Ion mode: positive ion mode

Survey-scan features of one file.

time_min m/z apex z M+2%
3.37 711.788 1.7e4 2 -
3.37 703.805 1.1e4 2 -
3.37 675.337 8.5e3 3 -
3.38 474.862 2.1e4 3 -
3.38 614.828 1.3e4 2 -
3.38 792.395 8.8e3 3 -
3.38 697.339 6.7e3 3 -
3.39 830.458 1.7e4 - -
3.39 655.957 8.2e3 - -
3.39 656.157 8.2e3 - -
3.39 819.696 7.1e3 2 -
3.39 922.841 6.7e3 - -
3.39 664.360 1.0e4 2 -
3.39 922.625 1.0e4 - -
3.39 451.166 7.2e3 - -
3.39 656.358 6.4e3 - -
3.40 426.672 4.0e4 - -
3.40 427.671 2.4e4 - -
3.40 463.142 1.8e4 1 43
3.40 377.183 1.8e4 1 32
3.40 126.127 1.7e4 - -
3.40 509.139 1.6e4 1 41
3.40 447.383 1.6e4 - -
3.40 855.377 1.2e4 - -
3.40 922.511 1.1e4 - -
3.40 692.135 7.4e3 - -
3.40 526.129 6.9e3 - -
3.41 991.252 1.3e4 - -
3.41 389.208 7.9e3 - -
3.41 924.145 5.9e3 - -
3.41 654.336 1.5e4 1 -
3.41 626.323 8.5e3 - -
3.41 699.007 7.3e3 3 -
3.41 666.176 6.9e3 - -
3.41 799.206 6.7e3 - -
3.41 799.008 6.2e3 - -
3.42 473.273 2.2e4 2 -
3.42 625.928 1.3e4 - -
3.42 626.125 1.1e4 - -
3.42 625.728 6.6e3 - -
3.42 881.285 6.3e3 - -
3.42 817.424 6.1e3 2 -
3.42 521.770 6.1e3 - -
3.42 666.009 6.0e3 3 -
3.42 782.152 5.9e3 - -
3.42 799.416 5.7e3 - -
3.42 388.192 3.5e4 2 -
3.42 654.347 2.0e4 - -
3.42 654.546 1.3e4 - -
3.42 545.287 1.2e4 3 -
3.42 542.717 1.2e4 2 -
3.42 545.462 1.1e4 - -
3.42 654.744 7.2e3 - -
3.42 545.123 6.5e3 - -
3.43 654.148 1.7e4 - -
3.43 203.063 1.3e4 - -
3.43 721.382 1.1e4 2 -
3.43 523.746 7.1e3 2 -
3.43 525.797 2.4e4 2 -
3.43 842.403 6.4e3 - -
3.44 758.567 6.1e3 - -
3.44 637.865 2.1e4 1 -
3.44 363.168 1.1e4 - -
3.44 646.321 7.8e3 3 -
3.44 968.974 7.6e3 2 -
3.44 991.446 7.3e3 - -
3.45 411.380 2.1e4 - -
3.45 397.176 1.5e4 - -
3.45 415.168 6.6e3 - -
3.45 758.995 5.9e3 - -
3.45 691.366 6.7e3 3 -
3.46 638.016 2.1e4 1 -
3.46 638.684 1.2e4 - -
3.46 522.808 1.5e4 2 -
3.47 648.542 1.0e4 - -
3.47 648.946 7.0e3 - -
3.47 648.341 5.7e3 - -
3.47 600.307 1.9e4 - -
3.47 573.279 1.6e4 - -
3.47 600.507 1.6e4 - -
3.47 600.105 1.1e4 - -
3.47 395.172 1.1e4 - -
3.47 750.128 1.0e4 2 -
3.48 304.247 1.1e4 - -
3.48 750.373 1.0e4 - -
3.48 600.708 9.3e3 - -
3.48 272.936 7.7e3 - -
3.48 749.877 6.1e3 1 -
3.49 284.054 7.0e3 - -
3.49 177.952 6.3e3 - -
3.50 331.207 9.4e3 - -
3.51 409.177 1.1e4 1 -
3.51 98.984 5.7e3 - -
3.52 316.051 1.5e4 - -
3.52 188.917 1.3e4 - -
3.52 318.874 1.3e4 - -
3.52 273.955 8.5e3 - -
3.52 770.914 9.7e3 2 -
3.52 272.933 8.9e3 - -
3.52 808.747 5.8e3 - -
3.53 255.942 1.3e4 - -
3.53 622.925 3.7e4 1 -
3.53 623.120 3.3e4 - -
3.53 623.321 2.3e4 - -
3.53 622.721 2.2e4 - -
3.53 778.399 1.7e4 2 -
3.53 778.146 1.2e4 2 -
3.53 623.526 1.1e4 - -
3.53 630.511 5.7e3 - -
3.55 712.048 2.4e4 3 -
3.55 678.571 1.9e4 - -
3.55 678.772 1.6e4 - -
3.55 678.975 1.3e4 - -
3.55 686.161 5.6e3 - -
3.56 847.960 1.5e4 2 -
3.56 689.883 1.1e4 2 -
3.56 690.131 9.0e3 - -
3.56 678.368 8.6e3 - -
3.56 750.735 6.4e3 3 -
3.56 689.630 6.2e3 1 -
3.56 648.767 6.7e3 2 -
3.57 779.402 2.5e4 3 -
3.57 594.542 9.9e3 - -
3.57 608.305 9.7e3 3 -
3.57 594.290 7.6e3 2 -
3.57 703.573 6.0e3 - -
3.58 599.073 1.4e4 - -
3.58 598.824 9.9e3 2 -
3.58 798.430 6.6e3 - -
3.58 640.979 7.1e3 3 -
3.60 476.907 2.2e4 3 -
3.60 760.909 6.1e3 - -
3.60 695.881 3.4e4 2 -
3.60 706.870 1.9e4 2 -
3.60 714.857 1.6e4 2 -
3.60 613.341 1.2e4 2 -
3.60 939.981 8.0e3 2 -
3.61 633.844 8.2e3 2 -
3.61 607.556 8.9e3 - -
3.61 607.306 5.8e3 2 -
3.62 149.059 1.5e4 - -
3.63 861.429 3.1e4 3 -
3.63 656.064 1.6e4 2 -
3.63 525.050 1.4e4 - -
3.63 655.811 1.1e4 2 -
3.63 524.852 9.7e3 - -
3.63 874.411 8.7e3 - -
3.63 874.742 5.6e3 - -
3.63 736.143 2.5e4 1 -
3.63 525.254 1.0e4 - -
3.63 239.966 7.9e3 - -
3.63 525.450 5.9e3 - -
3.64 745.882 9.0e3 2 -
3.64 746.140 9.0e3 - -
3.64 596.909 8.5e3 - -
3.64 597.117 6.8e3 - -
3.64 981.194 6.8e3 3 -
3.64 786.424 6.3e3 3 -
3.65 788.931 1.7e4 2 -
3.65 788.683 1.0e4 2 -
3.65 331.205 6.3e3 - -
3.66 670.865 6.0e3 2 -
3.66 255.945 1.2e4 - -
3.68 884.681 2.5e4 1 -
3.68 884.881 2.3e4 - -
3.68 737.237 2.0e4 3 -
3.68 884.481 1.9e4 1 -
3.68 885.082 1.6e4 - -
3.68 711.396 1.2e4 2 -
3.68 885.282 8.1e3 - -
3.68 767.341 6.8e3 2 -
3.68 786.312 6.4e3 2 -
3.68 743.897 6.0e3 - -
3.68 764.247 5.9e3 3 -
3.68 743.727 5.6e3 - -
3.68 737.403 2.7e4 - -
3.68 737.739 1.5e4 - -
3.68 884.279 7.4e3 - -
3.68 764.406 6.5e3 2 -
3.69 272.933 8.3e3 - -
3.69 736.699 5.7e3 - -
3.72 857.458 1.7e4 3 -
3.72 653.090 9.6e3 2 -
3.72 652.839 6.4e3 2 -
3.72 643.852 6.0e3 - -
3.73 591.318 9.5e3 - -
3.73 818.778 9.1e3 3 -
3.73 814.838 8.6e3 - -
3.73 814.646 7.2e3 - -
3.73 643.597 6.9e3 - -
3.74 337.227 1.3e4 - -
3.74 255.942 1.2e4 - -
3.74 239.966 8.3e3 - -
3.76 740.034 7.0e3 3 -
3.76 837.451 9.2e3 - -
3.76 837.652 7.9e3 - -
3.76 837.254 6.9e3 - -
3.77 853.461 9.4e3 - -
3.77 853.661 8.5e3 - -
3.77 914.093 4.0e4 - -
